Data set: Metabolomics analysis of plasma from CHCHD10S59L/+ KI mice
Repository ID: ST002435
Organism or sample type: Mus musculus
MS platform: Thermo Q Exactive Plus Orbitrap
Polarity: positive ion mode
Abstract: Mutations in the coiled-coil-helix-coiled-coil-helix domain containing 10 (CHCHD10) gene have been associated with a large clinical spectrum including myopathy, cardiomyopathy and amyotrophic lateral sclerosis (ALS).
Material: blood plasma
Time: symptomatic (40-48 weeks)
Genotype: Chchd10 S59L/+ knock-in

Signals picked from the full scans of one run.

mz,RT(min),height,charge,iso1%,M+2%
176.103,10.77,4.5e7,1,7,-
159.077,10.77,3.9e7,1,7,1
143.082,10.78,4.8e6,1,8,-
166.054,11.03,2.4e6,1,7,5
346.010,11.09,2.5e6,1,11,3
229.155,11.13,6.8e6,-,-,-
144.102,11.41,5.0e6,1,8,-
132.102,11.42,6.7e6,1,6,-
235.093,11.44,5.5e6,1,8,-
293.099,11.44,3.1e6,1,12,2
229.119,11.44,3.0e6,1,11,-
143.082,11.47,1.3e7,1,6,-
144.102,11.55,1.9e6,1,8,-
132.077,11.57,3.8e6,1,5,-
212.104,11.63,2.1e6,1,8,-
212.104,12.01,7.2e6,1,10,1
412.211,12.03,3.3e6,1,17,3
155.082,12.17,4.1e6,1,8,-
157.170,13.06,1.0e7,1,9,1
112.087,13.14,2.6e7,1,5,-
95.061,13.14,8.8e6,-,-,-
162.113,13.15,2.1e6,1,8,-
176.129,13.35,4.3e6,-,-,-
110.072,13.43,1.7e7,-,-,-
156.077,13.46,4.3e7,1,7,-
175.119,13.58,1.3e8,1,7,-
176.117,13.58,1.9e6,1,7,-
158.093,13.58,2.6e6,-,-,-
126.103,14.18,2.7e7,1,7,-
109.077,14.18,1.6e7,1,6,-
116.071,14.27,8.5e6,1,6,1
133.098,14.27,5.8e6,1,5,-
70.066,14.27,1.9e6,1,5,-
115.087,14.27,1.8e6,1,6,-
72.082,14.30,3.1e6,1,4,-
300.338,14.55,2.0e6,1,18,2
203.140,14.56,2.0e6,1,11,-
147.113,14.61,7.0e7,1,7,-
130.087,14.61,3.6e7,1,7,-
84.082,14.61,9.0e6,1,6,-
203.151,14.69,8.1e6,1,9,-
170.093,15.00,5.3e6,-,-,-
191.140,15.00,2.1e6,1,9,-
203.151,15.01,1.3e7,1,9,-
161.129,15.39,7.0e6,1,8,-
171.096,15.74,4.6e6,-,-,-
170.093,15.76,5.9e7,-,-,-
126.103,15.76,1.6e6,-,-,-
227.114,15.93,2.2e6,1,10,-
188.176,16.00,2.5e6,1,9,-
258.111,16.41,2.2e8,1,9,1
104.108,16.41,8.0e6,1,5,-
280.093,16.41,4.9e6,1,8,1
336.088,16.41,2.3e6,1,10,4
515.214,16.41,6.7e6,1,18,4
537.196,16.42,5.1e6,1,17,4
198.124,16.47,2.5e6,1,10,-
175.145,16.99,2.0e6,1,9,-
184.074,17.15,2.0e6,1,5,-
162.113,17.49,3.2e6,1,8,-
104.108,17.49,2.5e6,1,5,-
303.885,17.49,2.5e6,-,-,-
104.108,17.53,3.8e6,1,5,-
162.113,17.53,3.4e6,-,-,-
303.885,17.53,3.3e6,-,-,-
74.072,17.53,2.0e6,-,-,-
116.082,17.53,1.9e6,-,-,-
303.885,17.55,3.0e6,-,-,-
104.108,17.55,3.0e6,-,-,-
104.108,17.58,2.8e6,1,6,-
303.885,17.58,2.6e6,-,-,-
162.113,17.58,2.5e6,1,7,-
241.130,17.68,8.9e6,1,10,1
104.108,17.74,2.1e6,1,6,-
146.166,17.84,1.6e6,1,8,-
189.160,17.90,7.8e6,1,10,-
224.129,18.09,2.2e6,-,-,-
